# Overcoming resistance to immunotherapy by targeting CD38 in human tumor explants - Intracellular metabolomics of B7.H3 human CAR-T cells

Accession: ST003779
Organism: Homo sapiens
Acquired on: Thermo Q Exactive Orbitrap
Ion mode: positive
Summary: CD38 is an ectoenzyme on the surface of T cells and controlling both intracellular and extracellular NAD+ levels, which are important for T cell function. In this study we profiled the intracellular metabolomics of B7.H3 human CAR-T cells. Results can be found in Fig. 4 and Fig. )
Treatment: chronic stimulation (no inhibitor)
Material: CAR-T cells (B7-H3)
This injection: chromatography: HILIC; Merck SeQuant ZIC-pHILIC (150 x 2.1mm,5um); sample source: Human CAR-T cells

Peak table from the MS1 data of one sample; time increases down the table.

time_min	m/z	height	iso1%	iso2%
5.88	203.055	1.6e6	-	-
5.88	160.133	8.5e5	-	-
5.88	127.062	6.9e5	-	-
5.88	320.109	5.7e5	-	-
5.88	211.012	4.4e5	-	-
5.88	260.124	4.3e5	-	-
5.88	155.045	3.6e5	-	-
5.88	124.051	3.1e5	-	-
5.88	130.086	2.9e5	-	-
5.88	183.088	2.1e5	-	-
5.90	304.150	1.3e6	15	-
5.90	190.082	1.1e6	-	-
5.90	178.071	4.4e5	-	-
5.90	276.119	3.9e5	-	-
5.90	236.064	3.0e5	-	-
5.90	106.086	2.9e5	-	-
5.90	171.149	2.9e5	-	-
5.90	116.071	2.9e5	-	-
5.94	139.115	5.0e5	-	-
5.94	291.070	2.2e5	-	-
5.96	118.082	7.0e5	-	-
5.96	138.122	4.2e5	-	-
5.96	118.080	4.0e5	-	-
5.98	127.073	1.7e6	-	-
5.98	140.068	1.0e6	-	-
5.98	187.072	7.2e5	-	-
5.98	278.087	3.9e5	-	-
5.98	212.104	3.5e5	-	-
5.98	140.034	2.3e5	-	-
5.98	150.116	2.3e5	-	-
6.00	133.105	1.9e6	7	-
6.00	137.046	1.2e6	-	-
6.00	180.146	5.9e5	-	-
6.00	185.165	5.2e5	-	-
6.00	134.118	3.6e5	-	-
6.00	370.234	3.0e5	-	-
6.00	336.119	2.7e5	-	-
6.00	74.087	2.6e5	-	-
6.00	269.088	2.3e5	-	-
6.00	204.059	2.0e5	-	-
